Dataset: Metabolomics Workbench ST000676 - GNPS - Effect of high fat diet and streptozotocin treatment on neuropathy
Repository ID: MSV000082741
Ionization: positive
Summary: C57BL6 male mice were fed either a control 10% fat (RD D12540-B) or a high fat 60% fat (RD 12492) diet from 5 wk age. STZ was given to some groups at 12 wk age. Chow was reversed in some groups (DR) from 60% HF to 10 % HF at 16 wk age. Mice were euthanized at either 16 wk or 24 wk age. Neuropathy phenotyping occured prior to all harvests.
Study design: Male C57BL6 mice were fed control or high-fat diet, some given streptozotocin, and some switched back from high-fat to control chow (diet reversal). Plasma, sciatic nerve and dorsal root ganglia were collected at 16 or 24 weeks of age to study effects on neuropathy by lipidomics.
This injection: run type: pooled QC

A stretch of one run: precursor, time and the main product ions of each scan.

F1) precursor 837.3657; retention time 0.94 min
423.157 721
423.216 27
437.192 32
439.205 41
453.169 999
495.213 70
837.372 243

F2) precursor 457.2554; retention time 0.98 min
59.062 70
60.065 9
107.089 9
119.085 67
121.100 10
133.099 83
135.079 34
159.116 23
161.131 252
177.129 11
198.988 20
262.116 13
281.136 20
337.207 55
397.163 11
423.235 21
440.268 44
457.255 999

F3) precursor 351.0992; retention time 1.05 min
119.082 37
133.064 34
157.106 8
159.111 10
173.137 35
193.062 38
201.125 49
203.092 9
233.064 58
259.088 37
277.093 132
319.224 62
351.103 999

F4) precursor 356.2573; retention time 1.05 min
128.063 29
129.068 57
145.100 23
185.134 28
189.132 25
217.161 19
221.149 22
227.047 295
248.186 27
283.109 496
285.232 22
321.238 27
321.247 27
339.174 633
339.216 20
339.244 38
339.286 30
356.257 999

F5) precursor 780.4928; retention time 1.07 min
274.275 999
275.279 69
318.306 27
340.280 28
437.201 24
605.555 148

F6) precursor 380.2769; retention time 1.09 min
60.086 43
102.128 999
149.026 50
151.097 32
169.098 32
205.083 37
251.046 104
251.091 29
271.072 49
279.096 55
279.164 31
289.085 31
296.255 88
320.159 86
338.959 68
363.209 49
363.283 56
363.319 136

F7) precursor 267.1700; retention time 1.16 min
80.976 55
98.984 999
133.066 35
155.047 228
211.110 285
249.219 34
249.235 24
267.173 573

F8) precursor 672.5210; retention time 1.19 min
274.275 999
655.318 113
672.519 185

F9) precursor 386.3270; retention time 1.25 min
59.062 31
85.026 66
85.033 28
88.111 42
119.085 177
133.065 58
135.079 40
159.119 35
201.124 57
219.140 25
257.054 35
313.118 98
327.078 62
351.198 26
369.132 115
369.179 99
369.203 316
386.326 999

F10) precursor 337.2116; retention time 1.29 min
59.061 999
131.090 22
133.064 91
144.093 43
145.066 36
147.122 36
169.097 22
187.108 26
187.119 64
201.045 42
254.056 34
279.095 67
337.214 889

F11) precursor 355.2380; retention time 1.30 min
59.063 454
83.083 12
91.059 52
119.082 29
133.062 61
149.023 50
175.018 86
190.913 38
197.106 38
199.069 38
221.119 46
235.045 31
295.068 59
295.253 59
299.139 106
337.279 50
338.302 38
355.238 999

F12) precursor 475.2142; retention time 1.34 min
59.062 429
88.112 31
119.084 46
120.089 41
134.067 21
136.080 15
147.111 16
248.138 28
398.212 18
415.168 27
415.236 18
416.223 54
417.169 54
418.098 27
434.114 69
440.257 65
458.254 104
475.215 999

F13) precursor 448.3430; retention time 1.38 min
85.029 21
215.144 20
223.053 82
271.205 29
279.115 52
297.125 21
319.051 67
335.180 46
375.115 162
431.177 994
448.344 999

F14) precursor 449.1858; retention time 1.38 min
83.049 23
117.010 84
147.020 79
149.035 17
159.020 14
165.029 27
179.046 16
210.991 13
213.009 26
243.019 294
323.182 12
353.189 15
361.102 44
371.197 11
387.152 13
417.161 118
432.180 102
449.188 999

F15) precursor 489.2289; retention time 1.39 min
59.062 185
105.068 56
119.050 10
119.086 45
120.088 24
135.078 17
249.114 14
369.171 38
375.125 8
383.153 8
392.347 44
409.370 10
415.204 21
415.229 12
416.223 60
431.177 26
472.281 92
489.230 999

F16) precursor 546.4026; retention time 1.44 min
89.059 9
104.111 12
121.068 11
125.002 10
133.083 26
165.090 16
177.109 20
184.073 186
247.206 20
291.233 49
335.266 12
403.231 54
485.341 10
528.350 12
529.248 12
529.280 18
529.378 271
546.396 999

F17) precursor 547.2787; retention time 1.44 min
59.062 66
113.092 19
119.084 66
133.083 26
177.110 23
184.073 122
185.076 26
247.200 18
292.243 38
383.147 54
403.242 21
404.240 53
413.199 44
486.358 32
529.349 22
529.380 34
530.378 250
547.279 999

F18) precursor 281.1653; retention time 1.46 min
93.033 39
121.027 47
122.028 32
123.034 49
133.068 28
149.023 630
150.027 867
151.028 999
205.085 51
206.090 115
207.093 174
281.166 292

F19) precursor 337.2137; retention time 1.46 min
59.062 999
119.085 30
133.064 89
172.115 51
187.108 53
201.053 31
279.102 41
319.256 57
337.211 976

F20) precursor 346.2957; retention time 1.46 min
98.983 89
117.053 49
174.988 33
187.111 34
250.996 67
253.004 106
256.264 338
268.179 32
293.273 24
297.245 25
311.246 50
311.294 44
329.006 190
329.179 26
329.204 60
329.223 45
329.254 32
346.296 999

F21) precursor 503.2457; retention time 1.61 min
59.062 62
88.110 36
105.068 24
119.084 51
133.088 21
233.092 15
249.118 15
251.111 30
297.066 14
340.290 21
360.214 66
362.282 16
415.212 29
423.394 22
460.255 35
486.292 62
486.352 76
503.241 999

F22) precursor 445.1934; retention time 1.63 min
57.073 16
59.062 16
85.029 55
86.030 17
145.049 25
146.053 11
147.115 14
159.082 12
215.140 21
223.050 99
271.199 48
279.117 71
297.129 28
333.070 47
333.087 16
335.174 31
389.127 243
445.192 999

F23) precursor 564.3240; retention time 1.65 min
88.113 224
119.083 55
133.063 16
133.088 17
251.137 27
279.131 40
379.113 44
413.196 95
413.213 60
435.176 75
477.217 82
491.159 38
504.132 17
504.293 17
547.205 18
547.250 114
547.275 166
564.322 999

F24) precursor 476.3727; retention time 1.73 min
85.029 11
93.069 10
157.048 9
229.007 13
251.042 11
307.116 9
313.265 7
313.280 42
415.212 60
433.238 176
435.167 24
435.187 14
441.318 9
441.339 16
459.192 15
459.290 23
474.851 11
476.376 999

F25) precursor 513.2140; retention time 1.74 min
89.060 40
133.085 62
177.113 27
250.985 129
327.204 177
328.208 153
393.176 24
457.153 999
496.394 107
513.217 573

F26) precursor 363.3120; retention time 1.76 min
59.064 29
89.057 154
133.084 198
177.113 33
195.121 999
243.108 39
251.049 273
281.177 264
281.194 163
285.169 64
303.177 44
322.196 90
328.256 68
346.274 82

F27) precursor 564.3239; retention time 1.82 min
74.098 29
88.112 99
119.089 34
133.067 43
147.048 18
184.074 108
228.994 23
279.118 50
365.200 49
366.200 41
367.199 31
413.199 138
423.319 27
435.171 87
477.223 31
491.242 19
547.277 274
564.327 999

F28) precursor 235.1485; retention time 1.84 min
57.071 37
179.106 42
189.067 32
203.092 25
204.094 35
205.103 334
219.119 81
220.127 999

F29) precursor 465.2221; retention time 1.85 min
119.087 110
131.084 42
165.043 30
197.073 127
208.121 53
220.122 312
223.150 47
225.067 79
235.149 999
237.165 302
259.011 70
281.110 145
299.118 84
301.129 46
313.132 92
331.145 658
409.109 35
465.220 461

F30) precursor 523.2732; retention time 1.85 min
59.062 128
104.106 92
124.999 29
184.072 502
185.077 122
258.110 20
340.290 28
505.347 258
523.271 999

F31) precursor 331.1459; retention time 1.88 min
149.025 23
205.100 78
219.116 21
220.124 741
223.149 68
235.147 999
237.166 23
313.139 106
314.152 44
331.147 164

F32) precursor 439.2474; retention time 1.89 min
107.089 28
133.064 34
135.079 78
149.094 19
159.114 28
161.131 37
199.111 34
207.102 59
239.153 17
263.126 57
267.289 32
285.298 15
305.179 37
319.198 273
379.223 67
421.290 18
422.365 23
439.247 999

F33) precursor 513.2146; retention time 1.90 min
457.153 999
513.216 422

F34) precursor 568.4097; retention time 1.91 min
184.073 122
492.348 59
510.358 999
568.408 163

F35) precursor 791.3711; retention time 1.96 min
283.287 41
300.293 38
301.145 29
435.167 20
457.150 999
513.214 687
592.353 25
606.555 203
791.375 507

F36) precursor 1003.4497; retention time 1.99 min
457.149 559
492.345 35
510.351 19
510.374 17
511.381 46
513.182 14
513.215 508
532.348 22
533.350 37
548.302 22
1003.440 999

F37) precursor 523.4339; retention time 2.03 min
59.063 63
86.098 15
104.107 17
105.110 10
184.073 102
185.077 27
315.129 16
436.155 18
450.159 51
450.201 30
465.194 7
467.164 38
467.193 9
505.334 9
505.363 24
506.241 7
506.274 82
523.434 999

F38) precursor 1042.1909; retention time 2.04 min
104.106 21
184.072 35
473.264 247
474.270 67
492.342 29
493.349 23
494.354 22
510.358 878
511.361 999
512.363 422
532.339 831
533.344 369
553.260 225
554.264 315
982.538 24
1038.371 26
1042.191 179

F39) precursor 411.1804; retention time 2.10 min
57.070 23
59.062 35
105.074 47
133.064 626
135.076 18
177.111 71
221.134 114
243.108 89
261.110 25
277.100 51
296.177 46
296.194 125
304.699 227
310.187 27
370.223 74
411.179 999

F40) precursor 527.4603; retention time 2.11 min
89.060 98
133.084 184
134.088 45
177.109 91
178.116 43
223.051 84
224.053 44
321.029 35
327.203 469
328.206 501
397.067 36
398.063 62
453.129 83
454.127 248
457.153 125
471.126 36
510.186 999
510.406 365

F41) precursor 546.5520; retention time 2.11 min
59.063 121
133.083 115
247.203 131
291.229 85
335.250 122
341.309 261
387.219 65
417.157 221
443.229 315
443.266 210
485.244 146
485.349 73
486.261 147
487.236 220
487.281 999
529.247 115
529.377 484
529.388 230

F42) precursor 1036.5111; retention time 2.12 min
119.084 30
397.201 67
411.183 33
531.276 999
548.303 460
1036.519 408

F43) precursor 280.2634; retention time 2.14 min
121.028 47
122.032 40
149.023 976
150.027 999
205.089 68
206.089 160
245.224 21
263.239 29
280.265 91

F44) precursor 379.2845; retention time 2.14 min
119.086 37
143.088 50
145.099 32
177.079 31
187.146 34
203.183 45
204.085 41
214.951 31
232.076 251
245.227 43
250.087 270
259.237 38
269.227 131
287.234 181
319.194 28
361.279 108
362.215 75
379.287 999

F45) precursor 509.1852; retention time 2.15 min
223.054 71
271.204 16
279.114 36
321.029 44
323.049 30
324.041 17
335.176 33
368.284 44
379.101 25
380.096 32
380.111 16
397.053 27
397.070 17
436.166 49
448.234 25
453.124 117
492.221 101
509.188 999

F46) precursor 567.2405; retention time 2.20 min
59.062 166
487.368 49
507.252 66
509.260 33
509.287 17
509.402 50
526.257 135
567.236 999

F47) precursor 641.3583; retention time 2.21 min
111.093 459
153.140 15
301.133 32
581.228 146
623.403 30
641.364 999

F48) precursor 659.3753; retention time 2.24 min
59.065 10
87.054 15
127.098 36
129.101 175
129.133 18
381.269 9
403.273 9
459.264 10
460.294 13
476.345 9
476.359 10
599.155 12
599.192 35
599.312 68
599.395 19
600.341 19
641.394 16
659.379 999

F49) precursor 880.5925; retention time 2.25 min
119.085 31
133.066 37
151.095 36
263.126 45
307.125 28
333.292 50
333.306 48
350.330 130
397.201 23
411.174 28
531.277 999
532.342 31
548.305 476
819.497 23
820.458 23
820.552 30
863.603 145
880.604 270

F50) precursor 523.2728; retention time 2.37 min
59.063 96
184.073 10
220.117 8
235.152 17
327.209 6
331.123 6
331.154 20
403.221 14
455.150 9
463.196 31
463.305 17
488.333 8
506.362 8
523.275 999

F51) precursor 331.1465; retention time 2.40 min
91.054 37
92.060 36
149.020 50
150.029 50
205.097 80
207.117 30
219.112 36
220.124 682
223.147 49
225.069 77
235.148 739
236.121 66
237.162 64
251.146 60
281.109 62
313.138 75
314.147 48
331.146 999

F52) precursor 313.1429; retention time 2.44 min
91.054 804
97.101 30
121.035 37
149.023 999
205.085 367
220.116 38
220.128 74
229.148 54
235.144 106
281.236 26
281.270 60
295.194 85
295.252 35
296.209 62
313.145 418

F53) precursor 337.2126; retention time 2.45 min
59.062 999
161.126 23
278.244 31
279.097 93
301.192 72
302.179 48
319.224 41
337.214 782

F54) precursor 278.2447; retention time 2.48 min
98.976 65
107.069 10
115.074 42
123.085 41
149.023 494
158.014 151
205.085 134
218.079 14
243.117 34
243.129 23
261.236 16
278.245 999

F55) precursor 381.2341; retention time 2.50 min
102.129 27
289.256 53
320.201 24
321.209 999
322.214 36
339.221 33
363.291 25
363.328 31
381.233 131

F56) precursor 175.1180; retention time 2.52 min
60.059 90
70.066 488
71.051 10
72.084 28
97.076 12
116.070 128
130.097 120
157.111 26
158.094 102
159.096 12
160.109 12
175.118 999

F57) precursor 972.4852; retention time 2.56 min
525.181 23
581.245 156
637.308 999
638.309 62
654.334 294
655.338 21
972.484 227

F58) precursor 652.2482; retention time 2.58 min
184.076 71
321.205 70
337.159 48
579.233 460
581.234 157
635.284 999
635.314 564
637.336 132

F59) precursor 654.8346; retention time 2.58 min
337.023 59
393.087 51
469.119 36
525.181 169
581.245 573
582.250 92
637.307 999
638.313 318

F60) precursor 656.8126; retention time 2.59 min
525.175 37
526.188 34
527.189 64
581.241 119
582.249 87
583.248 381
637.305 408
638.308 46
639.314 999
640.318 81
654.337 64
656.808 161

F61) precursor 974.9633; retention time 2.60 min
525.188 29
581.243 145
637.308 999
638.310 102
639.317 56
654.335 167
655.336 24
659.289 701
966.450 36
974.964 662

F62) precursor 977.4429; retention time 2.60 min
659.287 999
660.289 50
977.434 714

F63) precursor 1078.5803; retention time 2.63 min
119.086 34
397.203 50
411.184 30
531.276 999
548.303 116
1078.577 452

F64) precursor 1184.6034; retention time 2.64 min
119.085 26
397.200 64
411.180 30
531.276 999
548.302 125
637.304 89
654.333 27
1184.606 467

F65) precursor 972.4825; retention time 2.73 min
525.182 26
581.247 137
637.309 999
638.310 51
654.335 275
655.340 21
972.485 241

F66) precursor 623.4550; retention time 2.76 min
89.061 23
133.086 38
177.112 22
261.131 21
301.126 16
309.195 13
327.073 15
328.088 19
353.239 13
482.356 25
525.381 27
563.192 11
563.255 42
563.287 14
563.317 11
614.934 45
614.955 61
623.451 999

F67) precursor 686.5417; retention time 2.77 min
369.183 46
391.288 28
557.208 36
613.274 127
669.332 999
669.518 109
686.543 868

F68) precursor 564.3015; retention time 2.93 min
161.961 59
309.282 78
367.280 32
443.226 476
461.225 69
504.276 999
547.318 32
564.297 456

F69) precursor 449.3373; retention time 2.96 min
59.062 409
414.349 125
449.332 999

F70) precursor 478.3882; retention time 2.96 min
88.080 21
88.112 919
281.046 57
461.395 98
478.395 999

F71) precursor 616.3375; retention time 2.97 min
86.072 230
88.108 76
557.155 127
557.188 127
616.339 999

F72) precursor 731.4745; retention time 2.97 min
71.085 21
184.070 45
553.242 59
653.355 64
659.903 43
722.958 610
722.984 90
731.469 999

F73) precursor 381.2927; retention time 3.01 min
95.086 7
102.126 144
103.086 43
103.132 50
172.936 28
214.983 21
321.065 26
321.209 45
363.311 34
364.306 20
381.298 999

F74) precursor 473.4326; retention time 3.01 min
59.062 366
88.078 24
88.112 746
471.794 18
473.431 999
